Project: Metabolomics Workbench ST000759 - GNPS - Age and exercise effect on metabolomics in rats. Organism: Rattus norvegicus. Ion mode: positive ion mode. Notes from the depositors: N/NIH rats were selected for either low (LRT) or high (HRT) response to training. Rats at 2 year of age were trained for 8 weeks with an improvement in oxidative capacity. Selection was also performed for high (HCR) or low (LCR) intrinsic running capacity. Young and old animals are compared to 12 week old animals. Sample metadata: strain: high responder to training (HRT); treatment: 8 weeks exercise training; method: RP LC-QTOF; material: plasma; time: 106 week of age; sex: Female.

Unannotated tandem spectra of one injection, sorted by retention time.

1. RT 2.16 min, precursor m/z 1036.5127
397.202 5
531.275 100
548.299 48
1036.511 43

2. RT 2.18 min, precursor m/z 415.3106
295.194 100
355.214 15
355.250 6

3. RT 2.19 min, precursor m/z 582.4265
184.072 32
524.372 100
582.423 16

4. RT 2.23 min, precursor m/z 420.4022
88.112 100
149.021 5
171.138 30
268.974 4
297.006 5
299.190 4
300.188 13
313.000 12
325.042 19
343.047 8
355.071 16
360.238 5
371.096 9
403.132 5
403.154 4
403.212 4
403.298 7
420.402 90

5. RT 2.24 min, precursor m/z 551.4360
119.086 11
120.086 5
184.073 23
185.077 7
238.166 5
295.194 100
534.289 47
551.432 65

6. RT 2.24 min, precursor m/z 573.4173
146.981 2
317.186 3
368.326 3
453.186 35
471.192 2
487.286 2
513.228 2
513.294 2
514.296 2
543.345 4
546.350 3
554.342 5
555.345 2
573.414 100

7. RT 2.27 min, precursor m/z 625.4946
184.073 8
506.366 6
524.372 100
525.378 7
526.379 7
563.321 4
625.499 15

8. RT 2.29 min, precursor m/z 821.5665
104.110 6
184.073 9
487.272 4
488.288 5
524.376 15
525.369 9
526.390 4
546.357 46
547.353 14
562.321 3
573.383 6
803.501 10
821.568 100

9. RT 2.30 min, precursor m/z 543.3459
86.096 1
104.107 7
162.946 1
240.102 1
323.225 1
341.306 3
373.200 1
443.224 1
447.222 1
459.215 3
503.250 1
504.803 1
506.297 3
506.362 14
513.813 5
541.600 1
541.620 1
543.346 100

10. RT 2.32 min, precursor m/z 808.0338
487.279 21
546.354 100
808.034 29

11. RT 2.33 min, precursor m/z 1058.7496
524.369 29
546.352 13
1047.740 100

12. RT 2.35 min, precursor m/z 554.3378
104.107 6
147.020 5
321.028 22
377.091 73
433.155 34
481.130 8
487.281 7
494.168 5
496.338 10
537.195 100
546.355 17
554.335 45

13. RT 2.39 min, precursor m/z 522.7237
86.100 7
88.112 39
104.108 22
184.073 100
192.954 6
339.288 9
358.666 10
379.094 6
459.211 17
459.235 9
460.221 8
491.792 26
492.310 9
500.806 9
501.308 22
504.341 34
505.414 7
506.373 6

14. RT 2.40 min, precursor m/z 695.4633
104.108 7
554.335 100
562.317 5
605.192 6
695.464 33

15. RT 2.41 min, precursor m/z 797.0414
184.074 5
487.283 17
506.360 5
524.374 76
546.355 100
797.041 48

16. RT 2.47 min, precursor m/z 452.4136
89.060 15
133.086 25
177.112 7
239.150 100
435.369 48

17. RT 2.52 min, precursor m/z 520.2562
147.020 8
184.071 17
321.028 35
377.092 91
433.156 36
502.326 5
503.234 100
520.262 37

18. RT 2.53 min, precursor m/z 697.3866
525.181 7
581.244 28
637.306 100

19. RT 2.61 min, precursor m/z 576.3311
119.086 30
133.065 7
263.129 11
307.117 5
397.202 11
411.182 7
531.275 100
576.332 68

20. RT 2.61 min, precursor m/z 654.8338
337.024 5
393.087 5
525.181 15
581.244 53
582.248 11
637.306 100
638.311 36

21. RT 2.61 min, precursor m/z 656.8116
525.180 9
526.186 4
527.188 8
581.245 32
582.250 10
583.250 39
637.306 94
638.313 4
639.315 100
640.313 6
654.332 12
656.812 33

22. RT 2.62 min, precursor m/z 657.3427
581.243 7
582.248 6
583.251 10
584.255 30
637.306 16
638.311 15
639.315 5
640.316 100
657.336 33

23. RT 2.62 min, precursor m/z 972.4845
581.245 15
637.307 100
654.335 31
972.484 26

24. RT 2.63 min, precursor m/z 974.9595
581.246 15
637.308 100
638.312 10
639.315 7
654.334 19
659.290 71
974.962 77

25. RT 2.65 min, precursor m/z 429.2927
295.198 6
309.210 100
369.230 17
369.274 6

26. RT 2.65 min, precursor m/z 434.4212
88.113 91
314.208 6
399.329 5
417.325 4
434.420 100

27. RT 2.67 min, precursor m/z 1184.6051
397.201 5
531.275 100
548.302 8
637.306 14
654.334 6
1184.601 52

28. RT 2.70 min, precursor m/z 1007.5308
354.335 6
369.298 100
370.297 92
371.280 9
371.307 34
637.304 54
637.323 19
638.318 13
654.320 20
655.331 19
659.293 9
677.267 12
724.407 39
738.417 14
901.387 5
947.507 33
947.531 13
1007.545 23

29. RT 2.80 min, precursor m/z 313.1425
65.044 6
91.054 79
149.023 100
205.089 23
295.194 6

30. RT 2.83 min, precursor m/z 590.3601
59.063 100
60.066 8
119.085 14
133.062 4
263.126 7
397.200 11
411.177 5
531.275 81

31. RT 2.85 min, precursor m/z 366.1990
59.062 10
88.112 47
100.116 5
201.044 9
223.104 5
223.117 9
265.162 12
279.094 100
283.145 4
305.987 10
324.181 5

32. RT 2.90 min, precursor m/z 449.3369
59.062 60
350.333 3
389.261 4
432.326 4
449.335 100

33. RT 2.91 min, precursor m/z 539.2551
105.110 1
107.048 3
131.084 5
133.066 2
141.071 2
144.059 2
145.067 2
159.080 26
175.015 8
184.074 9
185.076 2
212.029 1
231.076 6
253.122 3
483.166 5
483.194 10
521.374 6
539.256 100

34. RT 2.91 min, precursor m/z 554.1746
207.030 10
223.064 26
266.998 21
281.051 23
297.080 8
341.024 5
355.071 70
371.100 100
419.184 5
420.187 15
519.143 7
537.150 10
537.439 11
554.174 35

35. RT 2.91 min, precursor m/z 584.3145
107.050 3
159.081 15
175.014 7
231.081 9
483.196 12
531.461 3
539.255 78
567.444 9
584.314 100

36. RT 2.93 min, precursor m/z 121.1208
53.006 5
61.067 100
79.077 5
103.115 13
121.123 36

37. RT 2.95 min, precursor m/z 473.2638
59.062 16
88.113 50
102.124 5
301.133 3
413.266 31
438.371 3
454.927 4
473.267 100

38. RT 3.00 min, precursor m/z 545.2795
183.041 14
229.001 35
379.106 10
435.168 100
545.279 47

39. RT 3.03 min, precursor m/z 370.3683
88.112 100
227.127 4
310.171 4
329.242 25
353.207 8
353.247 4
353.333 12
353.355 9
370.368 28

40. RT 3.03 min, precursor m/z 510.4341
104.108 13
133.083 12
153.051 6
177.109 5
184.073 48
323.226 6
367.288 8
369.327 5
390.254 6
390.293 5
406.277 5
450.237 7
450.275 13
492.351 17
492.367 6
493.411 52
508.727 6
510.439 100

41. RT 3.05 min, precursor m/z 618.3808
88.078 2
88.113 37
161.132 2
531.278 5
618.377 100

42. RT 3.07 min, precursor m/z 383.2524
323.226 100
383.254 47

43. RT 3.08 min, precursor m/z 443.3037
309.211 21
323.226 100
383.246 25

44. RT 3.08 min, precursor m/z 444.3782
100.112 15
309.210 5
310.213 19
323.225 27
324.230 100
384.249 20
384.284 6

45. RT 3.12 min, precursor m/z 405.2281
59.061 1
59.064 1
152.995 2
157.102 1
205.081 2
322.139 1
327.289 5
327.954 2
345.215 14
345.300 4
347.212 2
370.210 2
387.302 1
387.323 2
405.227 100

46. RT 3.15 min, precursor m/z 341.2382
152.062 5
323.225 100

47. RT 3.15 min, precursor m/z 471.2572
127.015 1
323.227 3
327.289 3
328.296 22
413.270 2
436.292 18
454.302 6
454.363 1
456.308 1
471.258 100

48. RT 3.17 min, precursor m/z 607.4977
323.225 100
607.499 73

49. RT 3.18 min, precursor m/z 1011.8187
309.210 4
667.519 85
727.540 13
1011.814 100

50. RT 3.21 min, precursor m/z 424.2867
89.059 9
96.994 3
133.087 14
177.112 4
237.148 39
239.148 73
265.142 5
266.150 9
282.145 4
323.225 78
325.289 6
364.233 4
383.247 5
389.272 4
407.283 3
407.338 36
424.282 100

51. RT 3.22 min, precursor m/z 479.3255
59.062 13
88.113 100
89.115 23
309.211 9
323.226 5
419.222 6
479.324 75

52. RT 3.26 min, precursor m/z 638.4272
59.063 17
578.192 1
582.276 2
621.310 1
638.427 100

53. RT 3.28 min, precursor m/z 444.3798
59.062 38
315.177 2
324.228 5
444.380 100

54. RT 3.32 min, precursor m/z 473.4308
59.062 5
88.113 40
413.265 100
414.268 4
473.431 45

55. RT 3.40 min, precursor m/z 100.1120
55.057 100
83.087 73
100.114 93

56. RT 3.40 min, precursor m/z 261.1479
88.113 6
98.975 100
98.986 31
99.980 33
139.003 29
140.000 58
140.959 29
141.039 37
159.034 55
160.037 39
200.060 9
201.021 9
201.058 66
219.112 18
244.136 39

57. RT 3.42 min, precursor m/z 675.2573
167.994 3
335.116 4
391.266 1
508.153 2
524.125 5
615.171 30
616.169 4
658.452 2
675.256 100

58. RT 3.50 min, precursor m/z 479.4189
88.113 100
89.116 23

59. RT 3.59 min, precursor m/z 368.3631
59.063 100
88.113 11
268.178 4
281.100 7
281.162 4
281.188 6
351.239 9
351.323 5
368.361 81

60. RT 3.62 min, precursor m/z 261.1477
88.113 8
98.976 100
99.979 6
140.970 28
141.008 73
141.038 68
158.996 52
159.033 28
159.999 48
160.032 15
178.062 23
201.025 37
201.087 8
201.104 17
202.109 17
219.111 26
220.109 26
